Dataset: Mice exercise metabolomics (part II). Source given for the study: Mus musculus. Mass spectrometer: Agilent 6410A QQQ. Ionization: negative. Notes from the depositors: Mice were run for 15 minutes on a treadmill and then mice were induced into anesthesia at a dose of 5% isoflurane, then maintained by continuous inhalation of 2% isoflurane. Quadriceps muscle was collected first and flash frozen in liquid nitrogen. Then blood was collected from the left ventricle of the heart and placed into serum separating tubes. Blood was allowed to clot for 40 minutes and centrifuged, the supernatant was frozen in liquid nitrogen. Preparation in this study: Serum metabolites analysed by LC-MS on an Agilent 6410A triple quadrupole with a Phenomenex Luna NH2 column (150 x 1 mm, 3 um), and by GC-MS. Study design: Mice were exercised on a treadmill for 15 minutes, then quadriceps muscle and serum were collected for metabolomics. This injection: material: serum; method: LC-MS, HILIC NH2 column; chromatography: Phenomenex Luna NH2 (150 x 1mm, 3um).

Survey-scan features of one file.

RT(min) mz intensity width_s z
27.30 299.825 1.5e3 4 -
27.30 335.906 1.1e3 10 -
27.33 234.004 7.1e2 11 -
27.36 311.915 1.3e3 18 -
27.36 268.909 7.2e2 8 -
27.38 271.161 1.2e3 8 -
27.38 332.921 1.1e3 24 -
27.40 330.923 2.3e3 130 -
27.40 199.174 1.4e3 79 -
27.40 219.849 1.4e3 22 -
27.40 337.903 1.1e3 35 -
27.40 513.297 7.7e2 25 -
27.41 268.159 9.6e2 4 -
27.41 419.206 6.7e2 12 -
27.43 325.023 2.0e3 65 -
27.43 274.057 1.1e3 9 -
27.43 276.938 9.2e2 54 -
27.43 253.020 6.8e2 15 -
27.45 274.891 9.8e2 9 -
27.46 259.823 7.8e2 7 -
27.46 416.269 7.1e2 28 -
27.48 350.867 7.6e2 12 -
27.50 157.128 2.2e3 24 -
27.50 173.964 1.7e3 11 -
27.50 143.113 1.3e3 8 -
27.50 256.244 9.8e2 18 -
27.50 160.847 8.7e2 33 -
27.51 292.895 2.3e3 43 -
27.51 212.935 9.7e2 27 -
27.53 235.186 2.0e3 30 -
27.53 209.072 1.1e3 9 -
27.53 635.363 9.9e2 39 -
27.53 263.060 9.2e2 14 -
27.55 285.102 1.9e3 14 -
27.55 310.910 1.7e3 13 -
27.55 314.910 1.4e3 50 -
27.55 366.891 1.2e3 30 -
27.55 177.044 1.1e3 6 -
27.56 143.109 1.1e3 9 -
27.58 195.814 1.4e3 8 -
27.58 396.869 1.2e3 113 -
27.58 488.278 7.4e2 7 -
27.58 338.897 7.4e2 7 -
27.58 352.863 7.2e2 12 -
27.58 440.875 6.7e2 36 -
27.60 257.929 1.4e3 22 -
27.60 195.817 1.2e3 9 -
27.60 290.910 1.0e3 42 -
27.61 271.162 1.2e3 6 -
27.61 268.158 9.3e2 7 -
27.61 121.034 9.1e2 84 -
27.63 193.059 1.4e3 24 -
27.63 297.825 1.1e3 6 -
27.63 195.038 1.0e3 26 -
27.63 280.988 9.7e2 21 -
27.63 162.841 8.2e2 5 -
27.63 461.282 8.2e2 30 -
27.63 176.900 7.4e2 15 -
27.63 156.949 7.3e2 22 -
27.66 487.283 1.5e3 9 -
27.66 59.018 1.3e3 53 -
27.66 209.068 1.1e3 11 -
27.68 219.852 1.1e3 15 -
27.70 208.077 1.8e3 79 -
27.70 417.076 8.3e2 49 -
27.70 313.915 7.6e2 16 -
27.70 116.932 6.9e2 21 -
27.70 253.024 6.9e2 11 -
27.71 214.919 1.4e3 16 -
27.71 250.988 8.1e2 8 -
27.73 198.960 1.0e3 23 -
27.73 211.938 7.9e2 5 -
27.73 250.984 7.0e2 13 -
27.75 261.062 2.0e3 42 -
27.75 230.990 9.3e2 30 -
27.75 211.065 7.5e2 13 -
27.76 173.963 2.0e3 78 -
27.76 274.887 7.2e2 11 -
27.78 174.960 1.8e3 18 -
27.78 332.920 1.1e3 10 -
27.78 352.863 7.7e2 10 -
27.80 345.091 9.5e2 9 -
27.80 263.062 8.3e2 6 -
27.80 129.098 7.3e2 8 -
27.81 115.081 1.7e3 55 -
27.81 335.907 9.1e2 32 -
27.83 196.908 1.6e3 33 -
27.83 380.980 7.1e2 18 -
27.85 143.113 1.6e3 12 -
27.85 326.028 6.8e2 17 -
27.86 195.817 1.8e3 22 -
27.86 193.062 1.4e3 16 -
27.88 806.990 7.4e2 48 -
27.90 256.243 1.1e3 25 -
27.91 197.817 1.6e3 5 -
27.91 430.983 6.8e2 12 -
27.93 290.917 7.2e2 8 -
27.95 196.910 1.2e3 11 -
27.95 515.283 6.9e2 43 -
27.96 209.939 1.9e3 30 -
27.98 366.894 1.0e3 10 -
27.98 350.869 9.4e2 11 -
28.00 143.112 1.1e3 6 -
28.00 313.914 1.1e3 37 -
28.03 193.059 1.6e3 16 -
28.03 160.848 8.7e2 22 -
28.03 268.159 8.3e2 18 -
28.05 337.904 9.3e2 16 -
28.05 335.910 9.1e2 11 -
28.05 116.932 7.1e2 27 -
28.06 297.827 1.0e3 49 -
28.06 311.916 8.9e2 23 -
28.06 271.095 7.5e2 12 -
28.06 211.070 6.9e2 9 -
28.08 255.826 1.3e3 17 -
28.08 248.048 1.3e3 30 -
28.08 274.883 9.4e2 18 -
28.08 162.843 8.8e2 40 -
28.10 214.919 1.4e3 22 -
28.10 257.821 1.3e3 6 -
28.10 366.889 9.1e2 5 -
28.10 219.850 8.8e2 16 -
28.13 199.810 9.8e2 51 -
28.13 335.905 6.7e2 12 -
28.15 177.044 1.1e3 9 -
28.15 256.240 1.0e3 13 -
28.15 211.937 8.6e2 38 -
28.16 235.184 1.7e3 8 -
28.16 380.979 1.2e3 34 -
28.16 234.006 8.8e2 20 -
28.16 338.902 7.9e2 65 -
28.16 352.864 6.8e2 8 -
28.18 257.824 1.0e3 5 -
28.18 236.181 6.6e2 22 -
28.20 276.936 7.9e2 27 -
28.21 144.073 6.8e2 11 -
28.23 136.942 1.8e3 30 -
28.23 310.903 1.5e3 8 -
28.23 162.845 7.8e2 15 -
28.25 474.846 8.2e2 28 -
28.25 350.862 7.8e2 20 -
28.26 129.096 1.1e3 25 -
28.26 177.049 1.1e3 7 -
28.26 331.927 6.6e2 13 -
28.28 235.188 1.7e3 34 -
28.28 366.892 1.1e3 45 -
28.28 293.184 7.9e2 22 -
28.28 176.903 6.7e2 9 -
28.30 134.899 2.1e3 117 -
28.30 186.979 7.9e2 17 -
28.30 174.066 7.3e2 17 -
28.31 227.208 1.6e3 11 -
28.31 268.909 7.7e2 13 -
28.33 263.062 1.0e3 22 -
28.33 274.057 7.4e2 18 -
28.33 253.024 7.3e2 9 -
28.35 332.919 8.4e2 18 -
28.35 430.976 8.2e2 22 -
28.35 503.278 6.8e2 22 -
28.36 227.206 1.4e3 34 -
28.36 259.926 1.1e3 17 -
28.38 143.112 1.8e3 49 -
28.38 171.145 1.6e3 15 -
28.38 255.829 1.2e3 20 -
28.38 160.845 9.4e2 10 -
28.38 121.036 8.0e2 11 -
28.41 209.072 1.2e3 41 -
28.41 212.934 7.8e2 17 -
28.41 174.062 7.6e2 12 -
28.43 299.823 7.8e2 33 -
28.45 214.921 1.3e3 17 -
28.45 855.978 6.9e2 36 -
28.46 197.811 2.1e3 42 -
28.46 193.057 1.5e3 8 -
28.46 196.908 1.3e3 27 -
28.46 214.917 1.3e3 8 -
28.46 257.824 1.2e3 51 -
28.46 444.975 8.3e2 24 -
28.46 313.910 6.9e2 8 -
28.50 311.914 1.1e3 47 -
28.51 136.940 1.9e3 94 -
28.51 209.938 1.9e3 115 -
28.51 174.960 1.6e3 60 -
28.51 331.926 7.1e2 14 -
28.53 227.207 1.5e3 17 -
28.53 339.039 1.3e3 112 -
28.53 487.282 8.9e2 6 -
28.53 195.038 7.9e2 21 -
28.53 260.924 7.0e2 15 -
28.55 195.818 1.5e3 11 -
28.55 199.812 1.3e3 5 -
28.55 177.049 9.8e2 17 -
28.55 284.273 7.9e2 18 -
28.55 313.916 7.7e2 26 -
28.55 198.959 7.3e2 31 -
28.55 212.937 7.3e2 5 -
28.55 274.888 7.3e2 8 -
28.58 115.083 1.5e3 26 -
28.58 332.920 9.7e2 70 -
28.60 293.182 8.1e2 17 -
28.60 394.979 8.1e2 60 -
28.60 968.001 7.3e2 65 -
28.60 352.862 7.3e2 35 -
28.60 470.260 6.8e2 39 -
28.60 494.975 6.7e2 8 -
28.61 171.142 2.1e3 55 -
28.61 177.045 1.4e3 31 -
28.61 160.847 8.4e2 51 -
28.61 195.908 7.7e2 19 -
28.61 330.977 7.6e2 7 -
28.61 326.034 7.1e2 18 -
28.63 263.058 1.2e3 10 -
28.63 327.023 8.9e2 48 -
28.63 174.065 7.4e2 18 -
28.63 136.897 7.3e2 22 -
28.63 335.907 7.1e2 20 -
28.65 310.907 1.1e3 31 -
28.65 121.033 1.1e3 13 -
28.65 241.221 8.7e2 31 -
28.65 155.952 7.5e2 25 -
28.65 266.157 7.0e2 15 -
28.66 209.072 1.1e3 7 -
28.68 176.900 6.9e2 65 -
28.68 397.870 6.9e2 6 -
28.70 287.916 1.8e3 85 -
28.70 256.243 1.3e3 42 -
28.70 199.809 9.6e2 16 -
28.70 211.936 8.4e2 18 -
28.71 274.055 9.7e2 27 -
28.71 198.956 7.8e2 8 -
28.71 284.275 6.8e2 10 -
28.73 214.920 1.2e3 14 -
28.73 330.981 9.5e2 13 -
28.73 116.933 8.9e2 33 -
28.75 313.913 9.3e2 33 -
28.75 284.272 8.8e2 17 -
28.75 192.076 7.7e2 22 -
28.75 195.034 7.5e2 7 -
28.78 255.827 1.1e3 17 -
28.78 289.915 8.9e2 68 -
28.78 487.284 8.1e2 5 -
28.78 198.960 7.5e2 6 -
28.80 214.918 1.1e3 22 -
28.81 196.911 1.0e3 8 -
28.85 162.843 7.2e2 26 -
28.86 197.814 1.7e3 8 -
28.86 280.989 1.0e3 57 -
28.86 335.911 7.6e2 10 -
28.88 268.904 8.3e2 17 -
28.88 380.981 7.9e2 16 -
28.88 198.959 7.8e2 43 -
28.88 274.885 7.6e2 14 -
28.91 230.992 9.8e2 28 -
28.91 487.285 8.0e2 39 -
28.91 174.063 7.7e2 59 -
28.91 250.984 7.2e2 24 -
28.95 115.080 1.8e3 41 -
28.95 195.036 7.5e2 18 -
28.95 255.826 7.2e2 45 -
28.96 352.862 7.1e2 6 -
28.96 190.020 6.6e2 31 -
29.00 335.906 7.6e2 23 -
29.01 219.852 8.1e2 39 -
29.01 356.998 7.7e2 51 -
29.03 199.175 1.4e3 51 -
29.03 257.926 1.1e3 10 -
29.03 129.097 1.0e3 29 -
29.05 310.908 1.0e3 24 -
29.05 121.035 1.0e3 26 -
29.05 271.091 8.7e2 45 -
29.05 130.997 8.5e2 45 -
29.06 334.152 7.5e2 28 -
29.08 171.146 1.6e3 10 -
29.08 209.942 1.5e3 7 -
29.08 326.033 7.6e2 9 -
29.08 195.910 7.5e2 18 -
29.08 195.039 7.2e2 14 -
29.11 325.024 1.8e3 62 -
29.11 214.920 1.1e3 22 -
29.13 208.078 1.7e3 21 -
29.13 143.114 1.7e3 22 -
29.13 173.964 1.1e3 8 -
29.13 350.864 9.0e2 56 -
29.13 241.222 8.1e2 24 -
29.13 155.954 7.9e2 12 -
29.16 256.240 1.3e3 17 -
29.16 271.162 1.0e3 11 -
29.16 268.157 7.0e2 11 -
29.18 293.183 8.5e2 7 -
29.20 235.185 1.5e3 68 -
29.20 196.906 9.3e2 7 -
29.20 257.928 9.2e2 6 -
29.20 311.912 8.8e2 19 -
29.20 345.094 8.1e2 18 -
29.20 195.908 6.9e2 4 -
29.23 177.049 1.2e3 13 -
29.23 234.008 9.5e2 52 -
29.23 394.982 8.6e2 22 -
29.23 337.902 8.3e2 71 -
29.23 474.846 7.8e2 37 -
29.25 330.925 1.9e3 18 1
29.25 143.111 1.7e3 59 -
29.25 280.990 9.5e2 15 -
29.25 494.972 8.8e2 87 -
29.25 380.981 8.6e2 27 -
29.25 274.884 7.7e2 25 -
29.26 197.812 2.0e3 24 -
29.26 115.081 1.5e3 16 -
29.26 248.048 1.3e3 86 -
29.26 263.059 1.1e3 16 -
29.26 274.055 9.3e2 19 -
29.26 195.034 7.1e2 17 -
29.26 212.936 7.1e2 33 -
29.26 880.021 6.9e2 53 -
29.28 227.206 1.7e3 47 -
29.28 644.961 7.5e2 54 -
29.30 259.925 9.9e2 63 -
29.30 121.035 9.1e2 9 -
29.30 380.976 8.1e2 28 -
29.30 276.938 6.9e2 31 -
29.33 193.060 1.5e3 8 -
29.35 234.924 2.0e3 24 -
29.35 310.902 1.2e3 15 -
29.35 177.043 1.1e3 17 -
29.38 195.814 1.5e3 97 -
29.38 313.914 7.8e2 29 -
29.38 334.151 7.0e2 10 -
29.40 364.890 1.1e3 6 -
29.40 271.160 1.0e3 45 -
29.40 263.056 9.7e2 7 -
29.40 289.911 7.4e2 36 -
29.41 330.977 1.2e3 35 -
29.41 253.023 9.6e2 14 -
29.43 335.907 8.6e2 24 -
29.43 233.044 7.6e2 8 -
29.45 417.077 1.1e3 67 -
29.45 364.896 1.1e3 5 -
29.45 131.000 6.6e2 7 -
29.46 444.980 8.0e2 15 -
29.46 266.158 6.8e2 9 -
29.48 209.072 9.9e2 19 -
29.48 121.031 8.9e2 16 -
29.48 257.930 8.2e2 11 -
29.50 325.022 1.7e3 52 -
29.50 274.055 8.1e2 7 -
29.50 116.930 6.7e2 16 -
29.51 193.058 2.0e3 105 -
29.51 195.040 9.4e2 20 -
29.51 439.117 7.4e2 48 -
29.53 129.095 1.0e3 33 -
29.53 494.969 8.6e2 41 -
29.55 199.174 1.5e3 11 -
29.55 211.938 6.8e2 39 -
29.56 380.982 8.0e2 5 -
29.56 259.922 7.2e2 6 -
29.56 275.107 6.9e2 11 -
29.58 177.044 1.3e3 11 -
29.58 196.907 1.1e3 51 -
29.60 644.963 8.1e2 26 -
29.61 292.895 1.4e3 39 -
29.61 162.843 9.6e2 46 -
29.61 160.844 8.3e2 19 -
29.61 329.093 7.4e2 11 -
29.61 352.859 7.2e2 49 -
29.63 444.975 7.5e2 10 -
29.65 227.205 1.9e3 47 -
29.65 364.892 1.4e3 50 -
29.65 263.056 1.2e3 15 -
29.65 180.994 9.4e2 36 -
29.65 234.003 8.7e2 12 -
29.65 275.111 6.9e2 14 -
29.65 334.151 6.7e2 19 -
29.66 136.895 8.8e2 36 -
29.66 250.982 7.8e2 27 -
29.68 417.075 1.4e3 19 -
29.68 248.045 1.2e3 9 -
29.68 310.908 1.2e3 23 -
29.68 230.989 1.1e3 28 -
29.70 330.923 2.0e3 51 -
29.71 195.035 7.8e2 28 -
29.73 193.061 1.5e3 7 -
29.73 326.033 9.1e2 27 -
29.73 430.981 6.6e2 13 -
29.75 248.051 1.1e3 7 -
29.75 380.978 8.9e2 40 -
29.76 173.961 1.2e3 79 -
29.78 121.033 1.0e3 29 -
29.78 209.070 9.9e2 33 -
29.78 199.812 8.8e2 7 -
29.78 444.979 8.1e2 19 -
29.80 263.061 1.1e3 8 -
29.80 234.007 1.0e3 15 -
29.81 327.024 8.6e2 18 -
29.81 435.085 6.7e2 41 -
29.83 208.074 2.1e3 47 -
29.83 134.898 2.1e3 86 -
29.83 160.844 8.6e2 38 -
29.83 190.016 6.7e2 12 -
29.85 325.025 1.4e3 6 -
29.85 199.808 1.0e3 30 -
